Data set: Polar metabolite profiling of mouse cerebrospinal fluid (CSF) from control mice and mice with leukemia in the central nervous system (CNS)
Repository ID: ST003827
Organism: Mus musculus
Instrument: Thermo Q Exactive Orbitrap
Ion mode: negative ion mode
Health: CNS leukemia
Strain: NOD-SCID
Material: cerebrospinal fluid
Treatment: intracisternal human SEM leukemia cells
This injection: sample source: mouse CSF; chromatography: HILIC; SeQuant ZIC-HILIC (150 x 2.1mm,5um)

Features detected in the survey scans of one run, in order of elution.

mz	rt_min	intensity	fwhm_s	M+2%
259.984	9.75	1.3e6	8	-
271.046	9.75	1.2e6	17	-
110.991	9.75	9.5e5	14	-
135.035	9.75	8.5e5	26	-
131.024	9.75	7.6e5	19	-
394.987	9.75	6.6e5	8	-
100.987	9.75	5.7e5	10	-
523.075	9.75	4.8e5	34	-
380.052	9.77	5.5e5	16	-
339.959	9.78	2.6e6	19	12
149.036	9.78	6.8e5	6	-
214.049	9.78	6.7e5	13	-
118.015	9.78	4.7e5	8	-
288.084	9.78	4.7e5	14	-
295.067	9.81	7.5e5	30	-
170.046	9.81	5.0e5	11	-
197.996	9.83	7.4e5	14	-
102.020	9.83	5.9e5	32	-
146.046	9.86	5.2e6	13	-
273.025	9.86	5.2e6	13	-
152.060	9.86	2.7e6	11	-
130.051	9.86	1.0e6	54	-
295.885	9.86	1.0e6	39	-
185.009	9.86	9.2e5	32	-
351.057	9.86	7.4e5	19	-
95.980	9.86	6.8e5	61	-
192.051	9.86	6.0e5	8	-
153.990	9.86	5.5e5	21	-
390.049	9.86	5.2e5	29	-
314.052	9.86	4.8e5	61	-
650.041	9.86	4.7e5	30	-
125.995	9.86	4.6e5	11	-
102.056	9.86	4.6e5	11	-
333.047	9.89	4.7e6	13	-
229.035	9.89	2.9e6	14	-
134.046	9.89	2.7e6	19	-
213.982	9.89	2.0e6	108	-
301.057	9.89	1.7e6	15	-
135.025	9.89	9.3e5	14	-
197.977	9.89	8.2e5	26	-
135.026	9.89	8.1e5	10	-
131.083	9.89	8.0e5	13	-
131.035	9.89	7.7e5	29	-
367.089	9.89	7.2e5	43	-
251.041	9.89	7.0e5	16	-
363.057	9.89	6.9e5	22	-
125.002	9.89	6.2e5	56	-
165.019	9.89	5.8e5	13	-
100.987	9.89	5.1e5	10	-
505.064	9.89	4.8e5	27	-
431.047	9.89	4.6e5	10	-
319.067	9.91	8.3e5	24	-
239.115	9.91	4.2e6	12	-
201.040	9.91	3.9e6	16	-
249.062	9.91	2.5e6	16	-
321.083	9.91	1.6e6	31	-
202.036	9.91	1.2e6	22	-
316.068	9.91	9.6e5	19	-
322.078	9.91	7.4e5	27	-
374.054	9.91	6.9e5	24	-
193.035	9.94	4.9e6	14	-
447.059	9.94	2.7e6	11	-
248.049	9.94	1.7e6	14	-
272.041	9.94	1.1e6	27	-
396.971	9.94	5.5e5	8	-
362.993	9.96	1.3e6	5	-
426.938	9.96	9.3e5	6	-
144.030	9.97	1.5e6	107	-
362.054	9.97	8.3e5	10	-
381.104	9.97	7.1e5	43	-
191.028	9.97	6.3e5	6	-
477.070	9.99	2.7e6	12	-
362.042	9.99	1.8e6	29	-
213.002	9.99	1.5e6	16	-
493.065	9.99	1.4e6	14	-
294.994	9.99	8.3e5	14	-
476.073	9.99	8.2e5	8	-
446.063	9.99	7.8e5	10	-
191.011	9.99	6.2e5	22	-
246.062	9.99	6.1e5	26	-
599.020	9.99	6.1e5	6	-
541.997	9.99	5.4e5	16	-
475.054	9.99	5.2e5	13	-
418.044	9.99	4.7e5	14	-
448.063	9.99	4.5e5	13	-
100.987	9.99	4.5e5	8	-
425.003	10.02	3.4e6	10	-
137.041	10.02	1.9e6	11	-
188.057	10.02	1.2e6	13	-
453.089	10.02	7.2e5	16	-
261.025	10.02	6.0e5	38	-
262.065	10.02	4.9e5	13	-
118.999	10.05	2.4e6	18	-
72.993	10.05	1.1e6	19	-
232.046	10.05	1.0e6	18	-
398.054	10.05	9.6e5	14	-
502.981	10.05	8.6e5	12	-
132.030	10.05	7.8e5	18	-
125.036	10.05	5.8e5	43	-
362.993	10.07	4.1e6	3	-
